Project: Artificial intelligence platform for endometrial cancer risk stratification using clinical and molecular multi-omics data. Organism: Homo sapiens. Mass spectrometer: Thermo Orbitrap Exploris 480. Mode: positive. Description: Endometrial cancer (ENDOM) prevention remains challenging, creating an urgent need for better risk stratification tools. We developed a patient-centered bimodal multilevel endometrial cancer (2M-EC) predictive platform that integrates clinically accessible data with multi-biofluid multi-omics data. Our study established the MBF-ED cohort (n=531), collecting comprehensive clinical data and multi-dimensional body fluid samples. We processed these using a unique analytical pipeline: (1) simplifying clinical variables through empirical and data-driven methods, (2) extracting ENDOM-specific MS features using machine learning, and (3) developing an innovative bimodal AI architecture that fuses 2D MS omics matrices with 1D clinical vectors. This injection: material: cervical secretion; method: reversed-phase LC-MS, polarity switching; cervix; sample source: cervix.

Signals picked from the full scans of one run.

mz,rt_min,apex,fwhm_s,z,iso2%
540.978,0.73,6.0e5,3,-,-
129.066,0.73,5.8e5,4,-,-
552.190,0.73,5.8e5,3,-,-
131.118,0.73,5.1e5,2,-,-
481.022,0.73,5.1e5,3,-,-
449.077,0.73,5.1e5,5,-,-
178.009,0.73,4.6e5,12,-,-
279.048,0.73,4.4e5,5,-,-
493.724,0.73,4.3e5,4,-,-
790.072,0.73,4.3e5,3,-,-
802.410,0.73,3.1e5,5,-,-
585.117,0.74,4.1e6,4,1,39
133.080,0.74,3.7e6,3,-,-
173.042,0.74,3.2e6,4,-,-
244.079,0.74,2.7e6,5,-,-
160.133,0.74,2.6e6,3,-,-
160.097,0.74,2.4e6,4,-,-
102.055,0.74,1.7e6,9,-,-
176.128,0.74,1.3e6,5,-,-
601.091,0.74,1.2e6,3,-,-
120.066,0.74,1.1e6,5,-,-
406.132,0.74,1.1e6,3,-,-
133.074,0.74,1.0e6,3,-,-
166.053,0.74,8.8e5,4,-,-
178.144,0.74,8.7e5,3,-,-
260.053,0.74,8.5e5,4,-,-
388.712,0.74,8.2e5,5,-,-
703.032,0.74,7.8e5,3,-,-
232.062,0.74,7.5e5,3,-,-
446.670,0.74,7.3e5,5,-,-
335.095,0.74,7.2e5,4,-,-
399.145,0.74,7.2e5,3,-,-
176.103,0.74,7.1e5,5,-,-
701.034,0.74,7.0e5,4,-,-
595.665,0.74,6.4e5,3,-,-
504.629,0.74,6.3e5,5,-,-
104.071,0.74,6.3e5,5,-,-
645.072,0.74,5.6e5,3,-,-
492.649,0.74,5.6e5,5,-,-
568.185,0.74,5.4e5,5,-,-
272.066,0.74,5.4e5,4,-,-
603.088,0.74,5.2e5,3,-,-
264.119,0.74,5.2e5,5,-,-
122.081,0.74,4.6e5,17,-,-
288.769,0.74,4.6e5,5,-,-
865.085,0.74,4.5e5,3,-,-
548.611,0.74,4.4e5,5,-,-
579.691,0.74,4.2e5,5,-,-
156.027,0.74,4.0e5,5,-,-
406.683,0.74,3.8e5,5,-,-
520.603,0.74,3.5e5,5,-,-
818.384,0.74,3.4e5,3,-,-
108.011,0.74,3.1e5,10,-,-
502.632,0.74,3.1e5,4,-,-
245.100,0.74,2.8e5,6,-,-
107.967,0.74,2.8e5,4,-,-
581.688,0.74,2.5e5,4,-,-
705.185,0.76,2.1e6,4,1,-
144.102,0.76,2.0e6,3,-,-
84.081,0.76,2.0e6,5,-,-
196.865,0.76,1.7e6,7,-,-
198.862,0.76,1.7e6,7,-,-
805.128,0.76,1.0e6,3,-,-
430.697,0.76,9.4e5,5,-,-
390.709,0.76,8.9e5,5,-,-
427.095,0.76,8.7e5,5,-,-
643.076,0.76,7.9e5,3,-,-
138.055,0.76,7.3e5,3,-,-
76.580,0.76,6.8e5,3,-,-
564.585,0.76,6.4e5,5,-,-
807.125,0.76,6.1e5,3,-,-
816.387,0.76,6.1e5,5,-,-
204.098,0.76,5.7e5,4,-,-
763.144,0.76,5.6e5,3,-,-
277.090,0.76,5.5e5,5,-,-
796.420,0.76,5.3e5,5,-,-
210.080,0.76,5.2e5,8,-,-
386.715,0.76,4.6e5,4,-,-
622.544,0.76,4.3e5,5,-,-
780.446,0.76,4.2e5,3,-,-
392.706,0.76,4.1e5,5,-,-
98.060,0.76,3.9e5,3,-,-
620.546,0.76,3.7e5,5,-,-
330.753,0.76,3.4e5,5,-,-
242.562,0.76,3.2e5,3,-,-
260.815,0.76,2.5e5,5,-,-
184.073,0.77,4.0e6,9,-,-
229.155,0.77,4.0e6,3,-,-
85.028,0.77,3.0e6,3,-,-
747.170,0.77,2.7e6,4,1,43
72.081,0.77,1.7e6,3,-,-
258.818,0.77,1.3e6,8,-,-
332.095,0.77,1.3e6,6,-,-
258.145,0.77,1.1e6,3,-,-
432.694,0.77,1.0e6,5,-,-
372.738,0.77,8.7e5,5,-,-
270.798,0.77,8.3e5,5,-,-
314.780,0.77,8.2e5,5,-,-
150.112,0.77,7.8e5,21,-,-
506.626,0.77,7.5e5,5,-,-
88.022,0.77,7.0e5,5,-,-
374.735,0.77,7.0e5,5,-,-
450.665,0.77,7.0e5,4,-,-
138.906,0.77,6.7e5,6,-,-
798.415,0.77,6.7e5,5,-,-
134.027,0.77,6.7e5,3,-,-
863.086,0.77,6.6e5,3,-,-
325.113,0.77,6.5e5,7,-,-
354.077,0.77,5.6e5,7,-,-
488.655,0.77,5.6e5,5,-,-
566.582,0.77,5.0e5,5,-,-
140.903,0.77,5.0e5,5,-,-
508.623,0.77,5.0e5,5,-,-
814.390,0.77,4.8e5,5,-,-
316.776,0.77,4.7e5,5,-,-
562.588,0.77,4.6e5,5,-,-
404.686,0.77,4.4e5,5,-,-
312.783,0.77,4.3e5,5,-,-
428.699,0.77,4.2e5,5,-,-
268.979,0.77,4.2e5,4,-,-
782.442,0.77,4.2e5,3,-,-
101.071,0.77,3.8e5,4,-,-
376.732,0.77,3.6e5,3,-,-
546.614,0.77,3.6e5,4,-,-
241.031,0.77,3.5e5,4,-,-
506.099,0.77,3.2e5,4,-,-
624.541,0.77,3.2e5,5,-,-
212.839,0.77,2.8e5,5,-,-
74.024,0.77,2.5e5,3,-,-
256.821,0.78,2.7e6,7,-,-
254.824,0.78,2.1e6,6,-,-
186.106,0.78,1.9e6,3,-,-
203.114,0.78,1.9e6,3,-,-
81.070,0.78,1.6e6,7,-,-
258.110,0.78,1.5e6,11,-,-
268.052,0.78,1.2e6,3,-,-
197.981,0.78,1.2e6,5,-,-
252.078,0.78,1.0e6,3,-,-
272.795,0.78,9.8e5,5,-,-
159.076,0.78,9.2e5,8,-,-
190.071,0.78,9.1e5,4,-,-
448.668,0.78,8.7e5,5,-,-
909.223,0.78,8.0e5,3,-,-
175.108,0.78,7.5e5,4,-,-
360.150,0.78,7.0e5,6,-,-
274.792,0.78,6.7e5,5,-,-
227.022,0.78,6.5e5,5,-,-
800.414,0.78,6.1e5,5,-,-
490.652,0.78,6.0e5,5,-,-
106.050,0.78,5.6e5,7,-,-
130.097,0.78,5.2e5,3,-,-
522.600,0.78,5.1e5,5,-,-
370.741,0.78,4.7e5,5,-,-
99.081,0.78,4.7e5,7,-,-
225.061,0.78,4.6e5,5,-,-
85.048,0.78,4.5e5,9,-,-
132.066,0.78,4.3e5,9,-,-
73.065,0.78,4.2e5,8,-,-
314.085,0.78,3.7e5,3,-,-
133.097,0.78,3.7e5,22,-,-
464.642,0.78,3.6e5,4,-,-
153.127,0.78,3.4e5,7,-,-
213.955,0.78,3.1e5,4,-,-
223.064,0.79,4.2e6,5,-,-
355.070,0.79,3.8e6,8,1,21
851.263,0.79,3.5e6,4,1,-
238.165,0.79,3.4e6,4,-,-
145.050,0.79,2.3e6,4,-,-
162.050,0.79,2.0e6,3,-,-
73.084,0.79,1.6e6,3,-,-
299.062,0.79,1.5e6,6,1,-
119.090,0.79,1.2e6,6,-,-
225.043,0.79,1.1e6,7,-,-
224.063,0.79,7.1e5,5,-,-
297.083,0.79,6.4e5,4,-,-
260.148,0.79,6.1e5,5,-,-
83.086,0.79,5.4e5,6,-,-
434.691,0.79,4.3e5,5,-,-
95.086,0.79,4.0e5,7,-,-
276.119,0.79,3.8e5,7,-,-
112.087,0.79,3.7e5,6,-,-
197.053,0.79,3.7e5,5,-,-
192.033,0.79,3.5e5,3,-,-
137.132,0.79,3.4e5,4,-,-
550.608,0.79,3.2e5,4,-,-
304.161,0.79,2.4e5,5,-,-
162.076,0.80,2.5e6,3,-,-
1013.316,0.80,2.2e6,3,1,-
203.139,0.80,1.1e6,6,-,-
222.097,0.80,5.2e5,3,-,-
1175.370,0.80,5.0e5,3,-,-
185.042,0.80,5.0e5,7,-,-
286.772,0.80,3.4e5,5,-,-
259.093,0.80,3.1e5,5,-,-
127.039,0.80,2.7e5,9,-,-
214.014,0.80,2.4e5,3,-,-
239.149,0.80,2.4e5,3,-,-
349.111,0.81,1.8e6,3,-,-
217.068,0.81,1.6e6,4,-,-
260.197,0.81,1.3e6,5,-,-
119.019,0.81,1.0e6,8,-,-
161.029,0.81,6.7e5,7,-,-
158.081,0.81,5.4e5,4,-,-
176.092,0.81,3.9e5,4,-,-
217.130,0.81,3.1e5,3,-,-
253.080,0.81,2.9e5,4,-,-
512.738,0.82,3.0e6,3,-,-
288.203,0.82,2.2e6,4,1,-
682.313,0.82,1.4e6,3,3,-
643.958,0.82,1.2e6,3,3,-
401.689,0.82,8.9e5,2,-,-
222.170,0.82,7.7e5,3,-,-
213.123,0.82,5.3e5,3,-,-
246.109,0.82,4.7e5,7,-,-
189.073,0.82,4.7e5,4,-,-
269.162,0.82,4.6e5,3,-,-
132.958,0.82,4.5e5,9,-,-
184.058,0.82,4.4e5,4,-,-
244.166,0.82,4.1e5,4,-,-
219.098,0.82,3.6e5,5,-,-
345.225,0.82,3.6e5,3,-,-
346.041,0.82,3.5e5,11,-,-
204.087,0.82,3.3e5,8,-,-
178.993,0.82,3.1e5,21,-,-
222.998,0.82,2.8e5,6,-,-
150.969,0.82,2.4e5,7,-,-
291.070,0.83,4.0e6,3,-,-
152.057,0.83,3.9e6,3,-,-
153.041,0.83,3.8e6,2,-,-
613.159,0.83,3.5e6,3,1,-
118.123,0.83,3.5e6,3,-,-
175.028,0.83,3.3e6,3,-,-
348.070,0.83,3.2e6,3,-,-
664.116,0.83,3.1e6,3,-,-
262.165,0.83,2.9e6,2,-,-
159.050,0.83,2.8e6,3,-,-
248.150,0.83,2.8e6,3,-,-
176.066,0.83,2.8e6,4,-,-
261.095,0.83,2.6e6,3,-,-
241.155,0.83,2.6e6,5,-,-
307.044,0.83,2.5e6,2,-,-
267.059,0.83,2.5e6,3,-,-
229.118,0.83,2.3e6,3,-,-
150.058,0.83,2.3e6,3,-,-
282.191,0.83,2.2e6,3,-,-
635.142,0.83,2.2e6,3,1,-
177.061,0.83,2.1e6,4,-,-
235.061,0.83,2.1e6,3,-,-
255.091,0.83,2.0e6,2,-,-
282.120,0.83,1.9e6,3,-,-
123.044,0.83,1.8e6,2,-,-
171.149,0.83,1.8e6,3,-,-
113.035,0.83,1.8e6,2,-,-
306.081,0.83,1.8e6,2,-,-
230.187,0.83,1.7e6,3,-,-
547.284,0.83,1.6e6,3,1,-
355.695,0.83,1.5e6,3,-,-
124.039,0.83,1.4e6,3,-,-
189.123,0.83,1.4e6,5,-,-
322.055,0.83,1.4e6,2,-,-
133.032,0.83,1.3e6,2,-,-
186.087,0.83,1.3e6,3,-,-
166.072,0.83,1.2e6,3,-,-
247.140,0.83,1.2e6,3,-,-
185.165,0.83,1.1e6,2,-,-
393.194,0.83,1.1e6,3,-,-
205.119,0.83,1.1e6,3,-,-
187.108,0.83,1.0e6,3,-,-
370.052,0.83,1.0e6,3,-,-
233.114,0.83,1.0e6,3,-,-
231.098,0.83,9.8e5,7,-,-
375.223,0.83,9.3e5,3,-,-
175.002,0.83,9.3e5,3,-,-
181.009,0.83,9.2e5,4,-,-
309.677,0.83,8.9e5,3,-,-
119.049,0.83,8.5e5,3,-,-
284.099,0.83,8.5e5,3,-,-
112.051,0.83,8.5e5,3,-,-
213.000,0.83,8.3e5,3,-,-
686.097,0.83,7.9e5,3,-,-
657.123,0.83,7.5e5,3,-,-
104.053,0.83,7.2e5,3,-,-
241.080,0.83,7.0e5,2,-,-
286.151,0.83,6.5e5,3,-,-
247.129,0.83,6.4e5,4,-,-
227.103,0.83,6.3e5,5,-,-
370.244,0.83,6.1e5,3,-,-
232.130,0.83,6.0e5,3,-,-
97.029,0.83,5.8e5,9,-,-
138.043,0.83,5.8e5,3,-,-
217.118,0.83,5.6e5,4,-,-
286.933,0.83,5.5e5,2,-,-
79.537,0.83,5.1e5,3,-,-
95.049,0.83,5.0e5,3,-,-
100.076,0.83,4.8e5,3,-,-
183.113,0.83,4.7e5,3,-,-
89.060,0.83,4.4e5,4,-,-
198.037,0.83,4.1e5,3,-,-
173.092,0.83,4.1e5,8,-,-
298.053,0.83,3.9e5,9,-,-
187.071,0.83,3.8e5,3,-,-
158.092,0.83,3.6e5,5,-,-
134.081,0.83,3.5e5,4,-,-
90.091,0.83,3.2e5,13,-,-
216.098,0.83,3.2e5,3,-,-
201.087,0.83,3.2e5,4,-,-
72.045,0.83,2.6e5,9,-,-
84.081,0.84,3.7e6,8,1,-
130.086,0.84,3.5e6,13,-,-
173.079,0.84,3.1e6,3,-,-
147.113,0.84,2.8e6,15,-,-
80.050,0.84,2.5e6,5,-,-
71.029,0.84,2.1e6,3,-,-
219.134,0.84,1.9e6,3,-,-
123.055,0.84,1.7e6,3,-,-
138.091,0.84,1.6e6,3,-,-
88.023,0.84,1.3e6,4,-,-
74.060,0.84,1.3e6,19,-,-
263.197,0.84,1.2e6,3,-,-
113.964,0.84,1.1e6,25,-,-
821.888,0.84,1.0e6,3,-,-
246.145,0.84,9.9e5,3,-,-
215.139,0.84,9.2e5,3,-,-
76.039,0.84,8.8e5,8,-,-
347.025,0.84,8.3e5,3,-,-
843.869,0.84,8.0e5,3,-,-
484.117,0.84,7.5e5,4,-,-
219.170,0.84,7.1e5,3,-,-
586.032,0.84,7.0e5,3,-,-
91.054,0.84,6.7e5,4,-,-
88.039,0.84,6.6e5,8,-,-
361.172,0.84,6.3e5,3,-,-
217.155,0.84,6.3e5,3,-,-
260.161,0.84,6.0e5,3,-,-
274.093,0.84,5.8e5,7,-,-
82.065,0.84,5.2e5,5,-,-
76.076,0.84,5.1e5,3,-,-
212.053,0.84,4.9e5,7,-,-
114.055,0.84,4.4e5,5,-,-
191.972,0.84,4.4e5,7,-,-
91.045,0.84,4.2e5,11,-,-
241.116,0.84,4.1e5,3,-,-
128.071,0.84,4.1e5,5,-,-
392.034,0.84,4.0e5,3,-,-
115.050,0.84,3.9e5,3,-,-
276.156,0.84,3.9e5,8,-,-
211.106,0.84,3.8e5,4,-,-
138.055,0.84,3.8e5,4,-,-
281.150,0.84,2.9e5,3,-,-
98.975,0.86,3.8e6,11,-,-
233.150,0.86,1.3e6,3,-,-
158.154,0.86,1.3e6,4,-,-
300.695,0.86,1.0e6,2,-,-
146.154,0.86,7.8e5,3,-,-
279.137,0.86,6.2e5,3,-,-
416.262,0.86,5.3e5,3,-,-
70.013,0.87,3.3e6,3,-,-
184.980,0.87,5.5e5,3,-,-
96.922,0.88,2.8e6,7,-,-
272.795,0.88,4.0e5,5,-,-
250.804,0.88,3.2e5,9,-,-
372.738,0.88,3.2e5,5,-,-
366.721,0.88,3.1e5,7,-,-
287.900,0.88,2.8e5,4,-,-
248.807,0.88,2.6e5,8,-,-
343.862,0.88,2.5e5,5,-,-
138.906,0.88,2.4e5,7,-,-
90.526,0.89,1.3e6,16,-,-
99.531,0.89,3.5e5,13,-,-
270.798,0.89,2.8e5,5,-,-
88.521,0.89,2.7e5,10,-,-
374.735,0.89,2.7e5,7,-,-
314.780,0.89,2.6e5,5,-,-
388.712,0.89,2.4e5,5,-,-
306.765,0.89,2.4e5,9,-,-
164.930,0.90,9.5e5,12,-,-
192.845,0.90,3.7e5,9,-,-
180.904,0.90,3.7e5,9,-,-
390.709,0.90,2.8e5,5,-,-
368.717,0.90,2.7e5,6,-,-
207.051,0.90,2.5e5,7,-,-
324.736,0.90,2.4e5,8,-,-
426.676,0.90,2.4e5,6,-,-
170.092,0.91,4.9e5,22,-,-
81.521,0.91,3.3e5,13,-,-
448.668,0.91,3.0e5,4,-,-
231.084,0.91,2.9e5,11,-,-
157.080,0.91,2.6e5,12,-,-
71.029,0.92,4.2e6,17,-,-
116.107,0.92,1.0e6,14,-,-
72.028,0.92,7.3e5,17,-,-
83.038,0.92,4.9e5,13,-,-
190.848,0.92,3.3e5,10,-,-
132.889,0.92,2.4e5,10,-,-
210.134,0.93,6.8e5,23,-,-
115.957,0.93,3.3e5,10,-,-
305.001,0.93,3.2e5,11,-,-
382.695,0.93,2.5e5,7,-,-
82.537,0.94,3.5e6,13,-,-
156.077,0.94,3.3e6,21,-,-
